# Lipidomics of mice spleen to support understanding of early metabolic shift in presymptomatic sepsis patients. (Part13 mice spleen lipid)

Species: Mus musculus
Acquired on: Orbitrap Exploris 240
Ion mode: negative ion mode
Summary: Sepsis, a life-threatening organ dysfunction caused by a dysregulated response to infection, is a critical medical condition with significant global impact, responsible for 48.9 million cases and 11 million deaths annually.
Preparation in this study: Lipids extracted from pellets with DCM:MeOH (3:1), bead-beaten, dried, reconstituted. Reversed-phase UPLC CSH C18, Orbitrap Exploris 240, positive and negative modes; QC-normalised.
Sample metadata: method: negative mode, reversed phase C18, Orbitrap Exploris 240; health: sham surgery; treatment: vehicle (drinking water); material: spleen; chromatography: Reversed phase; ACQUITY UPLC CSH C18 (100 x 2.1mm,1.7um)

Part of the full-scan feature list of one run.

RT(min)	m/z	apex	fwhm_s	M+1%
5.15	745.502	1.8e5	5	51
5.15	623.168	1.7e5	5	52
5.15	702.030	1.6e5	7	54
5.15	925.475	1.4e5	5	-
5.15	504.135	1.3e5	26	-
5.16	754.008	2.7e5	7	49
5.16	461.116	2.0e5	7	36
5.16	774.065	1.9e5	5	52
5.16	662.083	1.8e5	5	60
5.17	789.144	1.0e6	5	77
5.17	671.099	4.6e5	5	61
5.17	695.995	3.2e5	7	55
5.17	905.112	2.7e5	5	66
5.17	914.009	2.6e5	5	57
5.17	859.131	1.7e5	8	49
5.18	502.138	1.6e5	21	33
5.18	924.038	1.4e5	5	73
5.18	727.034	1.4e5	7	49
5.19	769.502	3.6e5	6	44
5.19	881.518	2.9e5	5	57
5.19	494.106	1.4e5	18	-
5.19	695.001	1.3e5	7	-
5.24	774.038	1.7e5	4	-
5.24	850.037	1.7e5	7	-
5.25	838.010	4.6e5	4	59
5.25	755.114	3.3e5	5	57
5.25	829.115	2.8e5	4	66
5.25	848.040	1.8e5	5	-
5.26	829.980	1.6e5	4	-
5.26	830.979	1.4e5	3	63
5.27	891.008	3.1e5	5	66
5.28	903.116	2.6e5	7	67
5.28	902.113	2.1e5	8	-
5.28	227.491	1.3e5	7	-
5.29	203.087	8.0e5	6	-
5.29	831.113	6.5e5	7	61
5.29	893.008	3.8e5	5	32
5.29	654.089	2.4e5	6	54
5.29	201.071	1.8e5	5	-
5.29	365.884	1.6e5	21	-
5.29	878.976	1.5e5	5	-
5.30	802.121	6.2e5	6	69
5.30	203.074	3.5e5	5	-
5.30	653.088	3.3e5	5	-
5.30	877.038	3.1e5	5	-
5.30	928.014	3.1e5	6	75
5.30	866.006	2.8e5	5	68
5.30	902.038	2.6e5	5	77
5.30	938.042	2.2e5	5	-
5.30	828.154	1.6e5	5	-
5.30	905.978	1.5e5	6	83
5.30	835.109	1.4e5	6	-
5.30	227.496	1.3e5	5	-
5.32	833.034	5.4e5	6	83
5.32	815.141	4.7e5	5	66
5.32	876.038	3.0e5	7	-
5.32	799.141	1.6e5	10	-
5.32	632.493	1.3e5	5	-
5.33	745.550	4.8e5	7	59
5.33	901.038	2.4e5	6	-
5.33	729.178	2.0e5	9	73
5.34	839.505	3.7e5	7	-
5.34	901.475	2.2e5	6	70
5.34	841.479	1.4e5	4	-
5.35	257.819	2.1e5	68	-
5.36	934.082	1.3e5	4	62
5.37	806.497	8.5e5	7	51
5.37	848.545	1.7e5	16	62
5.38	898.559	7.3e5	7	54
5.40	847.154	1.3e5	6	-
5.41	1007.148	6.8e5	6	91
5.41	803.105	6.4e5	5	76
5.41	956.151	4.6e5	5	81
5.41	848.150	1.8e5	5	26
5.41	1420.379	1.4e5	4	85
5.41	939.161	1.4e5	5	64
5.41	830.104	1.4e5	5	-
5.42	812.042	1.1e6	5	61
5.42	1030.047	5.3e5	6	58
5.42	842.127	4.9e5	5	60
5.42	929.132	4.9e5	6	74
5.42	1028.049	4.6e5	7	90
5.42	1020.018	3.5e5	5	79
5.42	785.180	3.0e5	5	61
5.42	1018.020	3.0e5	5	87
5.42	1438.303	2.4e5	4	106
5.42	818.029	2.2e5	5	41
5.42	845.076	2.1e5	7	60
5.42	874.051	2.1e5	6	53
5.42	820.073	2.1e5	8	62
5.42	872.053	1.7e5	7	67
5.42	741.213	1.5e5	5	57
5.42	846.155	1.5e5	7	-
5.42	1038.078	1.4e5	6	100
5.42	876.153	1.4e5	10	79
5.42	924.057	1.3e5	7	79
5.44	882.080	1.5e5	5	65
5.44	827.227	1.4e5	6	63
5.45	837.044	1.5e5	6	38
5.46	885.054	1.3e5	19	-
5.51	871.548	1.3e5	7	54
5.52	987.476	1.7e5	5	45
5.54	789.144	4.2e5	5	64
5.54	832.513	3.8e5	8	54
5.54	925.505	2.9e5	5	43
5.54	954.123	1.6e5	5	81
5.54	903.114	1.6e5	6	-
5.54	902.114	1.4e5	7	-
5.54	802.121	1.3e5	5	-
5.55	806.135	1.0e6	5	67
5.55	202.079	9.5e5	5	12
5.55	892.082	2.8e5	8	79
5.55	203.087	2.6e5	5	-
5.55	928.014	2.0e5	5	89
5.55	815.138	2.0e5	5	80
5.55	831.113	1.9e5	6	-
5.55	886.061	1.7e5	5	-
5.55	811.128	1.5e5	5	49
5.56	798.530	3.6e5	7	43
5.56	876.038	2.5e5	5	86
5.56	901.038	2.1e5	5	59
5.56	833.035	2.0e5	6	71
5.56	797.533	1.9e5	5	-
5.56	891.008	1.5e5	5	61
5.66	1020.018	4.5e5	8	66
5.66	1019.020	3.2e5	7	-
5.67	1030.047	9.5e5	6	62
5.67	1009.129	8.6e5	7	86
5.67	1028.049	8.5e5	7	91
5.67	1018.020	3.1e5	9	-
5.67	255.822	2.2e5	40	-
5.68	1038.077	4.2e5	7	90
5.68	956.153	4.1e5	7	87
5.68	929.132	2.7e5	10	89
5.68	1055.131	1.4e5	5	71
5.68	1013.491	1.4e5	6	51
5.68	849.110	1.3e5	5	77
5.69	1007.148	7.3e5	7	84
5.69	494.106	1.5e5	30	-
5.70	951.521	2.1e5	6	53
5.70	263.889	1.5e5	38	-
5.72	857.131	5.5e5	6	73
5.72	210.950	5.4e5	48	-
5.72	221.842	5.1e5	47	-
5.72	833.518	3.8e5	6	53
5.72	779.115	2.2e5	5	65
5.72	502.138	1.9e5	39	-
5.72	221.889	1.3e5	44	-
5.72	869.004	1.3e5	7	-
5.73	743.139	1.0e6	5	67
5.73	824.544	9.6e5	8	55
5.73	789.144	4.7e5	5	56
5.73	821.533	3.3e5	7	51
5.73	859.113	2.9e5	5	-
5.73	810.507	2.8e5	7	58
5.73	299.002	2.5e5	47	-
5.73	797.533	2.5e5	7	-
5.73	760.491	2.3e5	7	45
5.73	862.099	1.5e5	5	68
5.73	231.917	1.4e5	39	-
5.74	848.039	9.3e5	5	70
5.74	235.926	6.4e5	3	-
5.74	249.978	6.1e5	3	-
5.74	221.025	5.1e5	20	-
5.74	858.069	4.8e5	3	64
5.74	352.853	4.5e5	3	-
5.74	231.932	3.8e5	3	-
5.74	878.032	3.7e5	6	85
5.74	215.868	3.6e5	45	-
5.74	239.949	3.5e5	3	-
5.74	225.897	3.0e5	5	-
5.74	902.114	2.6e5	3	87
5.74	870.001	2.5e5	5	49
5.74	229.921	2.3e5	33	-
5.74	888.059	2.0e5	5	70
5.74	962.081	2.0e5	4	81
5.74	895.084	1.6e5	4	-
5.74	313.968	1.4e5	25	-
5.74	227.894	1.3e5	3	-
5.74	512.166	1.3e5	22	27
5.75	829.115	9.1e5	6	69
5.75	219.845	7.8e5	75	-
5.75	838.011	6.5e5	7	65
5.75	952.051	3.2e5	5	77
5.75	868.003	2.0e5	6	-
5.75	939.996	1.8e5	5	44
5.75	492.109	1.5e5	32	-
5.75	937.998	1.5e5	6	89
5.75	919.072	1.5e5	6	70
5.75	948.025	1.4e5	4	66
5.75	728.108	1.3e5	7	62
5.77	863.162	5.9e5	5	81
5.77	774.528	5.2e5	8	40
5.77	817.157	4.0e5	5	65
5.77	261.892	2.3e5	47	-
5.77	747.115	2.2e5	4	35
5.77	931.145	2.1e5	3	81
5.77	746.118	2.0e5	3	-
5.77	979.130	2.0e5	6	90
5.77	942.024	1.8e5	5	81
